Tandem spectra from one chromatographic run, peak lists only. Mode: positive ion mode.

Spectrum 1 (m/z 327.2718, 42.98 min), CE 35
small: 291.3181, 281.2691, 249.2861, 227.2013, 213.1129, 143.0280, 129.0478, 111.1337
large: 309.1985

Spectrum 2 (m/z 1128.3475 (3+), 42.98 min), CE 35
large: 1790.5476, 1733.8807, 1634.4766, 1224.2830, 1080.4291, 1040.2664, 988.3583, 825.5767, 797.1438, 753.7614

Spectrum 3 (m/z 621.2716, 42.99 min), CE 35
small: 590.2969, 589.3137, 563.3381, 534.4123, 533.3480
large: 594.3146, 593.3115, 562.2629, 561.3160

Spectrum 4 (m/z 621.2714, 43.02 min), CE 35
small: 590.2975, 589.2459, 534.3483, 533.3582, 529.2310, 487.3014
large: 594.3268, 593.2936, 562.3121, 561.2737

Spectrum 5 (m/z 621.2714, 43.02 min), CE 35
small: 590.3904, 563.3361, 534.2959, 533.3896, 529.2401
large: 594.3690, 593.3078, 589.2614, 562.3287, 561.2759

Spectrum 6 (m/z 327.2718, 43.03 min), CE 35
small: 291.2960, 281.1416, 249.1907, 227.0489, 213.1005, 199.1028, 169.1121, 143.0955, 129.1362
large: 309.1610

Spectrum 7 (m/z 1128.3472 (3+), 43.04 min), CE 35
large: 1790.5095, 1733.5764, 1224.2621, 1080.0337, 1023.5874, 988.2344, 931.6234, 874.9286, 825.7106, 797.0839

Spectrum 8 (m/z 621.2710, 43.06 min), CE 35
small: 590.2938, 589.2784, 534.3284, 533.3270, 487.3156
large: 594.3439, 593.3235, 562.2640, 561.2833

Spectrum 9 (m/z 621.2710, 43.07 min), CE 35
small: 590.2827, 563.3466, 534.4299, 533.3328, 487.3014
large: 594.3420, 593.3035, 589.3214, 562.2866, 561.2912

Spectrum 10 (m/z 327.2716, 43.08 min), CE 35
small: 291.2279, 281.1429, 249.2337, 227.1651, 213.1011, 169.1418, 155.0756, 143.1335, 129.1045
large: 309.1590

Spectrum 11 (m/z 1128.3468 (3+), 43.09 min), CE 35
large: 1733.6263, 1634.4528, 1224.2676, 1080.0775, 988.0243, 931.7700, 875.2822, 825.6663, 797.2131, 753.4784

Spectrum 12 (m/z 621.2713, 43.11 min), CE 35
small: 594.3593, 590.3494, 589.3068, 534.4109, 533.3101, 529.1191, 487.2683
large: 593.2642, 562.3177, 561.2798

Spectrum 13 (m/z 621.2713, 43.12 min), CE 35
small: 590.3287, 563.4047, 534.3046, 533.3035
large: 594.3093, 593.3467, 589.3010, 562.2865, 561.3102

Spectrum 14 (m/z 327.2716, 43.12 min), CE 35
small: 291.2613, 281.2661, 248.7219, 227.1002, 213.0961, 155.1605, 129.1349, 111.1064
large: 309.1772

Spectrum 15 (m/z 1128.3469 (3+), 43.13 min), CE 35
large: 1634.4022, 1408.3994, 1224.2976, 1080.3464, 1023.8979, 988.2788, 931.8131, 825.6176, 797.1757, 753.6896

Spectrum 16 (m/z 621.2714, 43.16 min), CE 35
small: 590.4200, 589.2704, 534.2802, 533.3141
large: 594.3359, 593.3495, 562.3318, 561.3029

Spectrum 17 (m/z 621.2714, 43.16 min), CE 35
small: 590.2933, 534.3571, 533.3264, 529.2718
large: 594.3409, 593.3015, 589.3109, 562.3063, 561.2671

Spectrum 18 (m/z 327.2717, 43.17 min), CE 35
small: 291.2769, 281.1504, 249.2337, 227.2025, 213.1932, 169.0403, 155.1233, 143.1370, 129.0831
large: 309.1456

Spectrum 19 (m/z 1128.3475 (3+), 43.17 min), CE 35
large: 1733.7140, 1634.7480, 1408.4170, 1115.7540, 1023.6403, 988.0762, 931.6105, 825.5222, 796.9980, 753.4569

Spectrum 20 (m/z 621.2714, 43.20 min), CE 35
small: 594.3107, 590.2928, 589.2964, 534.3641, 533.2635, 487.2499
large: 593.3013, 562.2867, 561.3027

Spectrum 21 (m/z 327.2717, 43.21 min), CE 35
small: 291.1636, 281.2259, 227.1445, 213.1636, 198.9917, 157.1801, 154.9620, 129.0578
large: 309.1773

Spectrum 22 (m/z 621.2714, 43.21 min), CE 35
small: 590.2886, 534.3548, 533.3202, 529.2394, 487.3056
large: 594.3417, 593.3297, 589.2370, 562.3351, 561.3021

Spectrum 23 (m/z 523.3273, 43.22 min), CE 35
large: 505.1800, 487.4323, 469.3770, 395.2682, 377.2948, 361.2982, 287.2876, 269.2885, 213.2422, 203.1790

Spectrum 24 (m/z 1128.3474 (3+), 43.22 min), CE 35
large: 1733.5197, 1634.6522, 1337.4468, 1224.2339, 1080.1243, 1023.5239, 988.1837, 825.5693, 797.1635, 753.4931

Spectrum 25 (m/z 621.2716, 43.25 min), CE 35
small: 590.3100, 589.1824, 534.3664, 533.3368, 487.2926
large: 594.3512, 593.3354, 562.3063, 561.3308

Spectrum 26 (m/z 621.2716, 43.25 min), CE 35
small: 590.3137, 589.2281, 534.2827, 533.3459
large: 594.3344, 593.3276, 562.3318, 561.3530

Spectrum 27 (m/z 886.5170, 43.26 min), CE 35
large: 868.5190, 867.7401, 808.3850, 807.2657, 768.4686, 767.8647, 723.8701, 690.3884, 454.0704, 249.1810

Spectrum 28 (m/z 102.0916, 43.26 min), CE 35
small: 89.7978
large: 90.4363, 81.5372, 74.1699, 60.1341

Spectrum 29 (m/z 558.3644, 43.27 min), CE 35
small: 469.4868, 362.1717
large: 541.0939, 540.3912, 539.5320, 523.3668, 449.1550, 379.2209, 361.2979, 287.1683

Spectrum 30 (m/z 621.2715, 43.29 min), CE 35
small: 594.3312, 590.2766, 589.2936, 534.3358, 533.3540, 529.2693, 487.3395
large: 593.3242, 562.3345, 561.2533

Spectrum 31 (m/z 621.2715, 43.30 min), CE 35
small: 590.3070, 534.3647, 533.3248, 529.2100
large: 594.2922, 593.3270, 589.2756, 562.2939, 561.3557

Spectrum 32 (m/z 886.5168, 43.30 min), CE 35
large: 868.5132, 867.7128, 808.2852, 768.3849, 767.7282, 766.8083, 723.6346, 690.3518, 681.8278, 650.2767

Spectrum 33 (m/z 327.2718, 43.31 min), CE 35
small: 291.2647, 281.3297, 249.2823, 227.0929, 213.0954, 154.9996, 143.0577, 129.0347
large: 309.1239

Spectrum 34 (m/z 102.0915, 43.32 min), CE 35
small: 89.8752, 74.1871
large: 90.4871, 81.5490, 60.1001

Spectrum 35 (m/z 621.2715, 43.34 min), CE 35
small: 590.3027, 589.2188, 534.3322, 533.3550, 487.3293
large: 594.3176, 593.3153, 562.3174, 561.2875

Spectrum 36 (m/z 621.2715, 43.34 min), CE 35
small: 590.3211, 589.2762, 534.3974, 533.3599, 529.1467, 487.3394
large: 594.3659, 593.3439, 562.3369, 561.3160

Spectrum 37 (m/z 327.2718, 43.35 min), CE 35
small: 291.3638, 281.2604, 249.1828, 227.1373, 213.1762, 155.0462, 143.1743, 111.1304
large: 309.2426

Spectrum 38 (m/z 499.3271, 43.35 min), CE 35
small: 389.3416
large: 481.1138, 463.4194, 445.3718, 407.2935, 371.3459, 353.3229, 337.3511, 263.2910, 245.2499

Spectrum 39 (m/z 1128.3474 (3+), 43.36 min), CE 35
large: 1790.7050, 1634.6302, 1521.4146, 1224.3254, 1080.3849, 988.1907, 825.7249, 797.6198, 796.9372, 753.6615

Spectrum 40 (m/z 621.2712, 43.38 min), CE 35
small: 590.2820, 589.3206, 534.3754, 533.3301, 487.3116
large: 594.3333, 593.3071, 562.3295, 561.2672

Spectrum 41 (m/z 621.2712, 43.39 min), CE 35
small: 590.2908, 534.3330, 533.3680, 529.2095
large: 594.3537, 593.2692, 589.2715, 562.3148, 561.2987

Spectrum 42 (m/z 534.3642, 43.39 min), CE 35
small: 517.4999, 498.5185, 485.0566, 475.1143
large: 516.6689, 515.6531, 499.1772, 355.1361, 337.1919, 263.2581

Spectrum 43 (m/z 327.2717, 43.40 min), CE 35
small: 291.1992, 281.2176, 249.2021, 227.1192, 213.1750, 169.0237, 143.1309, 129.0905
large: 309.3683, 308.7535

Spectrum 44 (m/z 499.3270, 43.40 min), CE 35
large: 481.3830, 480.7301, 463.2597, 445.3222, 407.3100, 371.3618, 353.2247, 337.2535, 263.2318, 245.2760

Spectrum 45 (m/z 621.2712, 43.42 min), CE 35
small: 590.3456, 589.3504, 534.3593, 533.2915, 529.2104, 487.3275
large: 594.3245, 593.2951, 562.3301, 561.2888

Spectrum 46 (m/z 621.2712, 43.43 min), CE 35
small: 590.3073, 534.3510, 533.3302, 487.3390
large: 594.3774, 593.3392, 589.3126, 562.2736, 561.3130

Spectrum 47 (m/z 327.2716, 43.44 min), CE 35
small: 291.2783, 281.2719, 249.2061, 227.0154, 212.9879, 155.1040, 143.1902, 129.1425, 111.1064
large: 309.1767

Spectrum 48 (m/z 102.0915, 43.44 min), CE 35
small: 74.1530
large: 90.4221, 81.5742, 60.0977

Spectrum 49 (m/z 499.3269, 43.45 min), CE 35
large: 481.2999, 480.5714, 463.3785, 445.3940, 389.1929, 371.3769, 353.2789, 337.2734, 263.1886, 245.2555

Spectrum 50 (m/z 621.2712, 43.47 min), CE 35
small: 590.2344, 589.3026, 534.3552, 533.3292, 529.1674
large: 594.3293, 593.3038, 562.2996, 561.2896

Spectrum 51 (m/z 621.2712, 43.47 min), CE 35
small: 590.2482, 534.3026, 533.2841, 529.2330
large: 594.3201, 593.2988, 589.2774, 562.3186, 561.3235

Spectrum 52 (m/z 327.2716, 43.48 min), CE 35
small: 281.1140, 249.1553, 227.1736, 155.0496, 143.1524, 141.1235, 129.1083, 111.1240
large: 309.1718

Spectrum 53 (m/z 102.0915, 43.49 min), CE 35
small: 74.2242
large: 90.3240, 81.5568, 60.1275

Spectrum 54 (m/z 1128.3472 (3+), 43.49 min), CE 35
large: 1790.8365, 1733.4392, 1634.3368, 1408.5846, 1080.1219, 1023.3763, 988.1514, 825.6268, 797.1300, 753.5859

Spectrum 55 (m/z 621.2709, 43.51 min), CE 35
small: 590.3480, 589.2222, 534.3621, 533.2800, 529.2323, 487.3099
large: 594.3034, 593.3243, 562.3275, 561.3420

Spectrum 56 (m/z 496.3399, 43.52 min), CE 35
large: 478.3421, 184.0847

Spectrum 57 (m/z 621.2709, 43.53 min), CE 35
small: 590.2725, 589.2659, 563.2984, 534.3030, 533.2588, 529.2887
large: 594.3149, 593.3235, 562.3244, 561.3569

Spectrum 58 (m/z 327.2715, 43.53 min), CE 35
small: 291.2253, 281.2175, 249.1616, 227.0548, 213.1337, 143.1331, 129.0457, 111.0703
large: 309.1719

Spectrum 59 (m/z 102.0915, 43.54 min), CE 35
small: 74.1514
large: 90.3716, 81.6340, 60.1412

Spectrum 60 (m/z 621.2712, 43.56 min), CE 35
small: 594.4379, 562.2961, 533.3406, 529.1761
large: 593.2606, 589.1970, 561.2635

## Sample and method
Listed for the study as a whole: Physcomitrium patens, blank sample
Instrument: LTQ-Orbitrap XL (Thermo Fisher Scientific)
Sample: treatment: control; strain: Gransden; tissue: gametophore; organism: Physcomitrium patens
Study: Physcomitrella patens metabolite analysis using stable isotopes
